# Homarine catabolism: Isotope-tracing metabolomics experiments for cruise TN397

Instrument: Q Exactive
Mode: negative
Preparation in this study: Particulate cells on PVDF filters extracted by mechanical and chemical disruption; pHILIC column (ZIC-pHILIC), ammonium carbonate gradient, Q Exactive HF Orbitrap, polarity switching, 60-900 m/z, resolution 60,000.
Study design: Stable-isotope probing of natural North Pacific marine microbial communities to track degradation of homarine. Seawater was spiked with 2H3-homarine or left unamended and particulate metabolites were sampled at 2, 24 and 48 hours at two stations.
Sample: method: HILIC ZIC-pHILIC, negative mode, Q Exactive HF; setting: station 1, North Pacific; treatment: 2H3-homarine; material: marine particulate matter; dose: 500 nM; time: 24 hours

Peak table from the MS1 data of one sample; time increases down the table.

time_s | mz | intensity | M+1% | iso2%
823 | 108.027 | 3.7e4 | - | -
824 | 89.013 | 2.8e5 | - | -
824 | 101.060 | 1.9e5 | - | -
824 | 228.089 | 1.0e5 | - | -
824 | 137.054 | 8.9e4 | - | -
824 | 188.094 | 8.6e4 | - | -
824 | 255.100 | 7.3e4 | - | -
824 | 168.041 | 7.2e4 | - | -
824 | 97.003 | 6.6e4 | - | -
824 | 220.084 | 5.5e4 | - | -
824 | 149.035 | 5.2e4 | - | -
824 | 201.089 | 5.1e4 | - | -
824 | 242.105 | 4.7e4 | - | -
824 | 226.073 | 4.4e4 | - | -
825 | 205.159 | 7.4e4 | - | -
826 | 100.039 | 1.5e5 | - | -
826 | 93.000 | 4.8e4 | - | -
827 | 75.993 | 1.6e5 | - | -
827 | 213.089 | 1.1e5 | - | -
827 | 164.057 | 6.0e4 | - | -
827 | 151.070 | 5.7e4 | - | -
828 | 210.078 | 1.3e5 | - | -
829 | 93.019 | 6.4e4 | - | -
829 | 176.065 | 4.3e4 | - | -
829 | 160.051 | 2.2e5 | - | -
829 | 200.094 | 1.1e5 | - | -
829 | 289.033 | 8.9e4 | - | -
829 | 217.073 | 6.7e4 | - | -
829 | 122.071 | 6.6e4 | - | -
829 | 157.011 | 5.9e4 | - | -
829 | 114.055 | 5.3e4 | - | -
829 | 192.972 | 4.4e4 | - | -
829 | 227.057 | 4.3e4 | - | -
830 | 140.965 | 1.2e5 | - | -
831 | 135.030 | 1.6e5 | - | -
831 | 117.020 | 1.4e5 | - | -
831 | 168.077 | 6.0e4 | - | -
831 | 119.048 | 5.5e4 | - | -
831 | 172.070 | 5.3e4 | - | -
831 | 109.051 | 4.6e4 | - | -
831 | 122.024 | 4.6e4 | - | -
832 | 127.014 | 4.8e4 | - | -
832 | 91.039 | 4.6e4 | - | -
833 | 61.027 | 9.6e4 | - | -
833 | 155.035 | 8.2e4 | - | -
833 | 214.933 | 5.2e4 | - | -
833 | 215.093 | 4.1e4 | - | -
833 | 82.048 | 4.1e4 | - | -
834 | 162.066 | 3.8e5 | - | -
834 | 144.056 | 2.6e5 | - | -
834 | 94.003 | 1.7e5 | - | -
834 | 104.024 | 1.6e5 | - | -
834 | 225.089 | 1.3e5 | - | -
834 | 112.039 | 1.2e5 | - | -
834 | 116.034 | 7.0e4 | - | -
834 | 255.100 | 6.6e4 | - | -
834 | 178.073 | 6.5e4 | - | -
834 | 137.071 | 6.5e4 | - | -
834 | 232.084 | 6.2e4 | - | -
834 | 186.067 | 6.1e4 | - | -
834 | 192.077 | 4.9e4 | - | -
834 | 124.014 | 4.9e4 | - | -
834 | 117.091 | 4.6e4 | - | -
834 | 237.089 | 4.5e4 | - | -
834 | 77.013 | 3.9e4 | - | -
835 | 73.016 | 2.8e5 | - | -
835 | 117.019 | 1.3e5 | - | -
835 | 243.100 | 7.9e4 | - | -
835 | 123.067 | 6.9e4 | - | -
835 | 115.050 | 6.4e4 | - | -
835 | 136.014 | 5.0e4 | - | -
835 | 153.066 | 4.8e4 | - | -
836 | 119.043 | 5.4e4 | - | -
837 | 241.084 | 6.3e4 | - | -
837 | 123.038 | 5.4e4 | - | -
837 | 100.998 | 5.1e4 | - | -
838 | 167.057 | 6.4e4 | - | -
838 | 109.003 | 6.4e4 | - | -
838 | 135.038 | 5.2e4 | - | -
840 | 61.001 | 2.9e5 | - | -
840 | 92.959 | 7.0e4 | - | -
840 | 218.068 | 4.8e4 | - | -
841 | 180.077 | 7.6e4 | - | -
841 | 68.024 | 6.5e4 | - | -
841 | 108.032 | 5.1e4 | - | -
841 | 168.041 | 4.6e4 | - | -
841 | 220.084 | 3.8e4 | - | -
842 | 190.974 | 9.5e4 | - | -
842 | 83.032 | 4.9e4 | - | -
842 | 230.104 | 8.6e4 | - | -
842 | 96.019 | 7.0e4 | - | -
842 | 156.041 | 6.3e4 | - | -
842 | 228.070 | 6.2e4 | - | -
842 | 99.055 | 4.5e4 | - | -
842 | 227.058 | 4.0e4 | - | -
842 | 215.068 | 4.0e4 | - | -
843 | 93.045 | 8.9e4 | - | -
843 | 129.030 | 8.5e4 | - | -
843 | 99.008 | 5.1e4 | - | -
843 | 198.955 | 4.4e4 | - | -
844 | 107.037 | 1.3e5 | - | -
844 | 132.039 | 7.6e4 | - | -
844 | 82.048 | 6.4e4 | - | -
844 | 96.032 | 5.4e4 | - | -
845 | 97.972 | 6.3e4 | - | -
846 | 104.024 | 1.3e5 | - | -
847 | 132.983 | 3.2e5 | - | -
847 | 167.057 | 6.2e4 | - | -
848 | 133.984 | 8.3e4 | - | -
849 | 76.990 | 2.0e5 | - | -
849 | 169.051 | 9.3e4 | - | -
849 | 229.084 | 8.5e4 | - | -
849 | 157.011 | 7.0e4 | - | -
849 | 149.035 | 6.6e4 | - | -
849 | 188.954 | 5.0e4 | - | -
850 | 138.066 | 3.8e5 | - | -
850 | 186.078 | 3.5e5 | - | -
850 | 144.056 | 2.7e5 | - | -
850 | 137.035 | 2.6e5 | - | -
850 | 172.062 | 2.6e5 | - | -
850 | 198.078 | 2.4e5 | - | -
850 | 173.046 | 2.1e5 | - | -
850 | 96.008 | 1.8e5 | - | -
850 | 135.067 | 1.8e5 | - | -
850 | 138.030 | 1.7e5 | - | -
850 | 190.073 | 1.7e5 | - | -
850 | 100.039 | 1.6e5 | - | -
850 | 80.916 | 1.6e5 | - | -
850 | 117.019 | 1.5e5 | - | -
850 | 178.061 | 1.5e5 | - | -
850 | 150.030 | 1.4e5 | - | -
850 | 174.066 | 1.3e5 | - | -
850 | 185.083 | 1.3e5 | - | -
850 | 201.078 | 1.2e5 | - | -
850 | 79.029 | 1.2e5 | - | -
850 | 100.003 | 1.1e5 | - | -
850 | 147.030 | 1.1e5 | - | -
850 | 191.057 | 1.1e5 | - | -
850 | 148.062 | 1.1e5 | - | -
850 | 193.073 | 1.1e5 | - | -
850 | 117.045 | 1.0e5 | - | -
850 | 213.089 | 9.9e4 | - | -
850 | 196.062 | 9.9e4 | - | -
850 | 154.061 | 9.9e4 | - | -
850 | 176.082 | 9.7e4 | - | -
850 | 143.035 | 9.3e4 | - | -
850 | 151.050 | 9.3e4 | - | -
850 | 203.093 | 8.7e4 | - | -
850 | 85.040 | 8.3e4 | - | -
850 | 84.044 | 8.0e4 | - | -
850 | 199.073 | 7.1e4 | - | -
850 | 218.104 | 6.6e4 | - | -
850 | 123.030 | 6.6e4 | - | -
850 | 137.071 | 6.5e4 | - | -
850 | 232.084 | 6.1e4 | - | -
850 | 153.030 | 6.0e4 | - | -
850 | 226.073 | 5.9e4 | - | -
850 | 237.089 | 5.8e4 | - | -
850 | 112.050 | 5.4e4 | - | -
850 | 80.011 | 5.2e4 | - | -
850 | 218.068 | 4.9e4 | - | -
851 | 173.082 | 2.4e5 | - | -
851 | 113.034 | 1.9e5 | - | -
851 | 140.046 | 1.8e5 | - | -
851 | 61.027 | 1.0e5 | - | -
851 | 119.035 | 8.4e4 | - | -
851 | 156.942 | 7.9e4 | - | -
851 | 149.054 | 7.6e4 | - | -
851 | 141.066 | 6.5e4 | - | -
851 | 172.051 | 6.2e4 | - | -
851 | 217.073 | 5.7e4 | - | -
851 | 93.020 | 5.7e4 | - | -
851 | 220.083 | 4.8e4 | - | -
852 | 61.115 | 2.3e5 | - | -
852 | 87.019 | 9.3e4 | - | -
852 | 223.073 | 5.5e4 | - | -
853 | 134.059 | 4.7e4 | - | -
854 | 158.054 | 5.5e4 | - | -
854 | 96.984 | 4.2e4 | - | -
854 | 92.032 | 1.5e5 | - | -
854 | 134.981 | 1.0e5 | - | -
854 | 101.034 | 8.3e4 | - | -
854 | 108.044 | 7.1e4 | - | -
854 | 127.014 | 5.7e4 | - | -
854 | 112.014 | 5.6e4 | - | -
855 | 172.976 | 1.1e5 | - | -
855 | 117.091 | 5.2e4 | - | -
855 | 192.972 | 5.0e4 | - | -
856 | 200.986 | 7.4e4 | - | -
856 | 109.051 | 4.7e4 | - | -
856 | 154.946 | 4.3e4 | - | -
857 | 61.036 | 1.1e5 | - | -
857 | 206.952 | 1.1e5 | - | -
857 | 213.089 | 7.6e4 | - | -
857 | 115.006 | 7.2e4 | - | -
857 | 108.032 | 5.5e4 | - | -
857 | 197.083 | 4.6e4 | - | -
857 | 182.047 | 4.4e4 | - | -
857 | 103.998 | 3.7e4 | - | -
858 | 203.057 | 6.1e4 | - | -
858 | 207.088 | 5.2e4 | - | -
858 | 237.124 | 4.9e4 | - | -
858 | 168.980 | 4.5e4 | - | -
859 | 135.019 | 7.9e4 | - | -
859 | 141.030 | 5.9e4 | - | -
859 | 88.039 | 4.1e4 | - | -
860 | 147.055 | 6.6e4 | - | -
860 | 259.023 | 5.5e4 | - | -
860 | 237.089 | 5.2e4 | - | -
860 | 144.019 | 5.1e4 | - | -
860 | 114.055 | 4.2e4 | - | -
861 | 220.084 | 4.7e4 | - | -
861 | 151.070 | 4.6e4 | - | -
862 | 223.046 | 6.2e4 | - | -
862 | 123.067 | 6.1e4 | - | -
862 | 80.011 | 4.0e4 | - | -
863 | 94.029 | 2.2e5 | - | -
863 | 76.990 | 1.8e5 | - | -
863 | 119.060 | 1.6e5 | - | -
863 | 117.020 | 1.5e5 | - | -
863 | 92.049 | 1.3e5 | - | -
863 | 110.024 | 1.0e5 | - | -
863 | 95.060 | 9.2e4 | - | -
863 | 158.072 | 7.9e4 | - | -
863 | 137.054 | 7.6e4 | - | -
863 | 241.084 | 7.0e4 | - | -
863 | 108.027 | 5.2e4 | - | -
863 | 124.059 | 5.1e4 | - | -
863 | 93.000 | 4.6e4 | - | -
863 | 97.972 | 4.3e4 | - | -
864 | 121.040 | 4.0e5 | - | -
864 | 161.046 | 2.6e5 | - | -
864 | 162.078 | 1.2e5 | - | -
864 | 156.056 | 1.1e5 | - | -
864 | 255.100 | 6.2e4 | - | -
864 | 119.043 | 6.2e4 | - | -
864 | 167.057 | 6.1e4 | - | -
864 | 119.048 | 5.2e4 | - | -
864 | 153.066 | 4.5e4 | - | -
865 | 148.961 | 2.3e5 | - | -
865 | 99.055 | 6.6e4 | - | -
865 | 156.041 | 4.5e4 | - | -
866 | 108.032 | 5.2e4 | - | -
866 | 226.916 | 4.4e4 | - | -
867 | 171.138 | 6.7e4 | - | -
867 | 155.045 | 5.4e4 | - | -
867 | 66.017 | 4.9e4 | - | -
867 | 76.990 | 1.7e5 | - | -
869 | 115.014 | 8.1e4 | - | -
869 | 239.105 | 6.4e4 | - | -
869 | 168.077 | 5.9e4 | - | -
869 | 132.039 | 5.9e4 | - | -
870 | 214.081 | 1.0e5 | - | -
871 | 117.020 | 1.5e5 | - | -
871 | 132.019 | 1.1e5 | - | -
871 | 118.004 | 6.3e4 | - | -
871 | 243.100 | 5.9e4 | - | -
873 | 158.007 | 3.2e5 | - | -
873 | 135.055 | 2.8e5 | - | -
873 | 202.073 | 2.5e5 | - | -
873 | 146.035 | 2.3e5 | - | -
873 | 87.008 | 1.9e5 | - | -
874 | 152.917 | 3.9e5 | - | -
874 | 118.941 | 3.7e5 | - | -
874 | 116.024 | 3.2e5 | - | -
875 | 73.028 | 3.2e5 | - | -
885 | 84.008 | 3.8e5 | - | -
885 | 81.952 | 3.0e5 | - | -
889 | 184.007 | 2.8e5 | - | -
890 | 143.107 | 3.4e5 | - | -
891 | 88.003 | 3.9e5 | - | -
891 | 101.060 | 2.5e5 | - | -
892 | 213.073 | 2.4e5 | - | -
892 | 255.233 | 2.2e5 | - | -
893 | 76.969 | 2.1e5 | - | -
894 | 87.008 | 2.4e5 | - | -
894 | 89.023 | 2.1e5 | - | -
894 | 61.027 | 2.0e5 | - | -
895 | 137.940 | 2.4e5 | - | -
896 | 117.018 | 2.4e5 | - | -
896 | 95.979 | 2.2e5 | - | -
897 | 81.045 | 4.0e5 | - | -
897 | 131.035 | 4.0e5 | - | -
897 | 130.040 | 4.0e5 | - | -
897 | 120.056 | 3.9e5 | - | -
897 | 134.035 | 3.9e5 | - | -
897 | 107.024 | 3.8e5 | - | -
897 | 123.055 | 3.7e5 | - | -
897 | 124.051 | 3.4e5 | - | -
897 | 121.051 | 3.4e5 | - | -
897 | 90.009 | 3.2e5 | - | -
897 | 163.062 | 2.8e5 | - | -
897 | 157.051 | 2.7e5 | - | -
897 | 133.051 | 2.4e5 | - | -
898 | 98.024 | 2.1e5 | - | -
900 | 118.941 | 3.7e5 | - | -
901 | 254.894 | 8.6e4 | - | -
902 | 150.066 | 1.7e5 | - | -
902 | 101.034 | 9.4e4 | - | -
902 | 96.056 | 6.7e4 | - | -
904 | 92.049 | 1.2e5 | - | -
907 | 177.078 | 9.2e4 | - | -
907 | 61.004 | 7.1e4 | - | -
907 | 135.067 | 7.0e4 | - | -
907 | 103.998 | 6.6e4 | - | -
909 | 61.010 | 7.2e4 | - | -
910 | 82.029 | 2.9e5 | - | -
910 | 120.019 | 5.7e4 | - | -
911 | 186.955 | 4.3e4 | - | -
911 | 134.960 | 4.0e4 | - | -
912 | 115.003 | 3.9e4 | - | -
913 | 112.014 | 5.3e4 | - | -
913 | 92.959 | 5.1e4 | - | -
914 | 61.001 | 3.3e5 | - | -
914 | 72.992 | 6.1e4 | - | -
915 | 128.967 | 1.1e5 | - | -
915 | 129.055 | 8.5e4 | - | -
915 | 61.969 | 4.8e4 | - | -
916 | 148.112 | 3.9e4 | - | -
917 | 131.035 | 3.1e5 | - | -
917 | 121.051 | 2.8e5 | - | -
917 | 122.035 | 2.7e5 | - | -
917 | 130.040 | 2.6e5 | - | -
917 | 118.040 | 2.5e5 | - | -
917 | 171.067 | 2.0e5 | - | -
917 | 121.040 | 1.6e5 | - | -
917 | 175.062 | 1.5e5 | - | -
917 | 186.078 | 1.5e5 | - | -
917 | 144.056 | 9.7e4 | - | -
917 | 146.071 | 8.9e4 | - | -
917 | 89.013 | 8.8e4 | - | -
917 | 96.056 | 7.9e4 | - | -
917 | 139.050 | 6.2e4 | - | -
917 | 202.073 | 5.8e4 | - | -
917 | 102.055 | 4.8e4 | - | -
917 | 112.039 | 4.1e4 | - | -
919 | 76.990 | 1.7e5 | - | -
920 | 196.885 | 4.8e4 | - | -
920 | 61.043 | 4.5e4 | - | -
920 | 336.846 | 3.9e4 | - | -
921 | 117.091 | 5.5e4 | - | -
923 | 125.035 | 9.4e4 | - | -
923 | 177.077 | 6.9e4 | - | -
923 | 123.019 | 4.8e4 | - | -
923 | 238.878 | 4.5e4 | - | -
923 | 138.030 | 4.5e4 | - | -
923 | 140.046 | 4.3e4 | - | -
924 | 191.019 | 1.7e5 | - | -
924 | 113.035 | 8.6e4 | - | -
925 | 120.056 | 2.9e5 | - | -
925 | 105.045 | 2.8e5 | - | -
925 | 148.051 | 2.4e5 | - | -
925 | 136.051 | 2.3e5 | - | -
925 | 90.009 | 2.3e5 | - | -
925 | 130.040 | 2.2e5 | - | -
925 | 131.035 | 2.1e5 | - | -
925 | 122.035 | 2.0e5 | - | -
925 | 171.067 | 1.9e5 | - | -
925 | 123.055 | 1.8e5 | - | -
925 | 118.040 | 1.7e5 | - | -
925 | 157.051 | 1.6e5 | - | -
925 | 150.066 | 1.5e5 | - | -
925 | 162.067 | 1.2e5 | - | -
925 | 121.040 | 1.2e5 | - | -
925 | 119.024 | 1.1e5 | - | -
925 | 111.019 | 1.1e5 | - | -
925 | 189.078 | 9.8e4 | - | -
925 | 160.051 | 9.5e4 | - | -
925 | 96.056 | 9.4e4 | - | -
925 | 94.029 | 9.0e4 | - | -
925 | 143.070 | 5.4e4 | - | -
925 | 166.061 | 4.7e4 | - | -
926 | 127.050 | 5.0e4 | - | -
926 | 199.170 | 3.7e4 | - | -
927 | 132.983 | 1.1e5 | - | -
928 | 61.027 | 7.9e4 | - | -
928 | 99.044 | 3.7e4 | - | -
930 | 189.040 | 5.0e4 | - | -
930 | 272.855 | 4.1e4 | - | -
930 | 173.008 | 6.8e4 | - | -
930 | 129.018 | 5.0e4 | - | -
933 | 214.080 | 9.2e4 | - | -
933 | 65.997 | 9.2e4 | - | -
935 | 95.024 | 2.0e5 | - | -
935 | 67.029 | 5.8e4 | - | -
935 | 140.046 | 4.5e4 | - | -
935 | 152.046 | 3.7e4 | - | -
937 | 120.056 | 3.0e5 | - | -
937 | 105.045 | 2.8e5 | - | -
937 | 145.051 | 2.8e5 | - | -
937 | 131.035 | 2.5e5 | - | -
937 | 148.051 | 2.4e5 | - | -
937 | 122.035 | 2.3e5 | - | -
937 | 118.040 | 2.2e5 | - | -
937 | 121.051 | 1.9e5 | - | -
937 | 159.067 | 1.6e5 | - | -
937 | 144.056 | 9.8e4 | - | -
937 | 89.013 | 9.1e4 | - | -
937 | 172.062 | 8.9e4 | - | -
937 | 189.078 | 8.2e4 | - | -
